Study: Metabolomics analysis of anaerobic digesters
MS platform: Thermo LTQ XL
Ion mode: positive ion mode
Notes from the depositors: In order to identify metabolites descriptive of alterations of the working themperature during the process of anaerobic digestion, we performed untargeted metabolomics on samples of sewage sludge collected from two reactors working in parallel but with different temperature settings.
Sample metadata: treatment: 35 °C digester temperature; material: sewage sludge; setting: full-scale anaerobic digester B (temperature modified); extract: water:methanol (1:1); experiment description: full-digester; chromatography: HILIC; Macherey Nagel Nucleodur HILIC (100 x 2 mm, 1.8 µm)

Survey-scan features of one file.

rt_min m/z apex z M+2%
8.77 554.268 2.5e4 - -
8.78 64.015 3.7e5 - -
8.78 153.089 5.0e4 - -
8.78 325.068 1.7e4 - -
8.78 114.091 1.7e4 - -
8.78 507.328 1.7e4 - -
8.78 546.282 1.3e4 - -
8.78 316.222 1.0e4 - -
8.80 497.311 3.2e4 2 -
8.80 217.154 1.3e4 - -
8.80 435.250 1.1e4 - -
8.81 556.356 1.3e4 - -
8.81 557.830 8.9e3 - -
8.81 611.354 8.6e3 - -
8.83 565.817 4.7e4 2 -
8.83 126.021 2.5e4 - -
8.83 576.281 2.0e4 1 -
8.83 153.032 1.4e4 - -
8.84 555.352 6.5e4 2 -
8.84 180.978 2.9e4 - -
8.84 488.306 1.7e4 - -
8.84 590.308 1.3e4 - -
8.84 510.318 1.2e4 - -
8.86 306.263 1.1e4 - -
8.87 519.324 3.9e4 2 -
8.87 60.055 1.5e4 - -
8.87 568.294 1.2e4 - -
8.87 182.031 9.7e3 - -
8.89 146.094 8.9e3 - -
8.89 309.098 8.9e3 - -
8.89 318.202 8.4e3 - -
8.90 529.788 2.6e4 2 -
8.90 576.784 1.5e4 - -
8.90 540.754 1.1e4 - -
8.90 164.103 8.6e3 - -
8.90 520.783 8.2e3 - -
8.92 235.074 5.1e4 - -
8.92 551.801 2.2e4 - -
8.92 151.096 9.6e3 - -
8.93 64.015 4.0e5 - -
8.93 289.113 9.2e3 - -
8.93 373.244 8.8e3 - -
8.95 577.365 6.8e4 2 -
8.95 541.337 2.6e4 2 -
8.95 104.107 8.5e3 - -
8.95 77.071 8.4e3 - -
8.96 165.109 5.7e4 - -
8.96 587.830 4.4e4 2 -
8.96 598.295 3.6e4 2 -
8.96 540.252 1.5e4 - -
8.96 554.344 1.1e4 - -
8.96 124.087 9.3e3 - -
8.96 542.795 8.6e3 - -
8.98 60.044 3.7e5 - -
8.98 112.895 2.2e4 - -
8.98 326.066 1.5e4 - -
8.98 562.266 1.5e4 2 -
8.98 588.832 1.3e4 - -
8.98 129.102 9.6e3 - -
8.99 302.207 1.5e4 - -
8.99 98.975 1.1e4 - -
8.99 382.028 9.3e3 - -
8.99 300.133 8.0e3 - -
9.00 181.028 1.9e5 - -
9.00 288.117 1.3e4 - -
9.02 86.096 2.3e4 - -
9.02 133.105 1.5e4 - -
9.05 599.378 5.7e4 - -
9.05 563.350 2.6e4 - -
9.06 120.966 1.1e5 - -
9.06 59.061 5.5e4 - -
9.06 573.814 1.8e4 - -
9.06 524.305 1.1e4 - -
9.06 273.030 9.7e3 - -
9.06 59.067 8.2e3 - -
9.08 609.843 4.1e4 2 -
9.08 631.857 4.0e4 - -
9.08 96.921 1.6e4 - -
9.08 141.005 9.3e3 - -
9.08 114.892 8.5e3 - -
9.09 165.109 5.8e4 - -
9.09 620.308 3.2e4 2 -
9.09 286.106 2.0e4 - -
9.09 98.975 1.4e4 - -
9.09 564.809 1.2e4 - -
9.09 104.107 1.0e4 - -
9.11 599.880 3.1e4 2 -
9.11 574.316 1.8e4 - -
9.11 612.321 1.3e4 - -
9.12 286.119 3.5e4 - -
9.12 162.148 2.6e4 - -
9.12 268.097 2.6e4 1 -
9.12 268.103 1.7e4 - -
9.12 499.373 1.3e4 - -
9.12 60.057 1.2e4 - -
9.12 621.311 1.0e4 - -
9.14 325.073 2.6e4 - -
9.14 178.125 2.1e4 - -
9.14 233.149 2.0e4 - -
9.14 606.292 1.5e4 - -
9.14 563.851 1.3e4 - -
9.14 584.279 1.3e4 - -
9.15 140.001 2.4e5 - -
9.15 621.893 2.9e4 - -
9.15 595.827 2.5e4 - -
9.15 607.376 1.8e4 - -
9.15 105.042 1.7e4 - -
9.15 406.202 1.1e4 - -
9.17 123.091 3.4e5 1 -
9.17 59.047 9.9e3 - -
9.17 116.081 8.5e3 - -
9.18 112.895 2.1e4 - -
9.18 59.066 1.1e4 - -
9.20 132.101 3.9e5 - -
9.20 621.392 5.4e4 - -
9.20 86.096 3.4e4 - -
9.20 642.321 3.2e4 2 -
9.20 632.359 2.5e4 - -
9.20 585.363 2.4e4 2 -
9.20 596.329 1.5e4 - -
9.20 104.107 1.3e4 - -
9.20 129.102 8.6e3 - -
9.21 60.057 2.2e4 - -
9.21 455.347 1.9e4 - -
9.21 206.046 1.5e4 - -
9.21 199.180 1.2e4 - -
9.21 541.839 1.2e4 - -
9.23 117.113 8.8e4 - -
9.23 611.353 8.5e3 - -
9.24 88.075 7.2e4 - -
9.24 179.035 1.6e4 - -
9.24 632.860 1.0e4 - -
9.26 165.109 4.9e4 - -
9.26 96.922 1.8e4 - -
9.26 275.109 1.3e4 - -
9.27 204.141 1.9e4 - -
9.27 309.098 1.6e4 - -
9.29 643.406 3.8e4 2 -
9.29 664.335 2.4e4 - -
9.29 319.136 1.7e4 - -
9.29 59.066 8.5e3 - -
9.30 653.871 3.0e4 2 -
9.30 203.138 2.2e4 - -
9.30 607.878 1.7e4 - -
9.30 98.975 1.4e4 - -
9.30 656.348 9.9e3 - -
9.30 708.361 8.8e3 - -
9.32 294.929 3.1e4 - -
9.32 178.125 2.5e4 - -
9.33 617.841 1.8e4 2 -
9.33 335.110 1.7e4 - -
9.33 60.057 1.2e4 - -
9.33 77.070 9.4e3 - -
9.33 286.099 8.9e3 - -
9.35 686.348 1.7e4 - -
9.35 200.027 1.0e4 - -
9.36 158.996 9.1e4 - -
9.36 138.938 2.8e4 - -
9.36 675.884 2.7e4 - -
9.36 182.081 2.6e4 - -
9.36 664.838 1.3e4 - -
9.38 256.964 1.7e4 - -
9.38 348.053 1.6e4 - -
9.38 155.087 1.6e4 - -
9.38 237.090 1.3e4 - -
9.38 345.170 1.2e4 - -
9.39 170.128 8.2e4 - -
9.39 179.048 2.4e4 - -
9.39 629.390 1.6e4 2 -
9.39 480.279 9.9e3 - -
9.39 193.144 8.5e3 - -
9.41 260.044 2.5e4 - -
9.41 411.321 1.4e4 - -
9.41 665.338 1.2e4 - -
9.41 311.095 8.9e3 - -
9.41 464.300 8.7e3 - -
9.42 59.073 8.7e3 - -
9.44 665.419 2.7e4 2 -
9.44 567.328 2.0e4 - -
9.44 379.136 1.8e4 - -
9.44 686.850 1.5e4 - -
9.45 278.955 2.9e4 - -
9.45 523.302 2.8e4 - -
9.45 363.162 1.2e4 - -
9.45 182.031 1.1e4 - -
9.45 198.950 9.5e3 - -
9.47 268.098 3.0e4 - -
9.47 676.386 2.7e4 - -
9.47 150.058 1.9e4 - -
9.47 304.063 1.2e4 - -
9.47 254.157 1.0e4 - -
9.47 81.044 8.0e3 - -
9.48 136.940 3.2e5 - -
9.48 196.952 1.2e5 - -
9.48 165.109 6.4e4 - -
9.48 218.943 1.8e4 - -
9.48 354.941 1.6e4 - -
9.48 650.319 1.2e4 - -
9.48 678.361 1.2e4 - -
9.48 546.398 9.5e3 - -
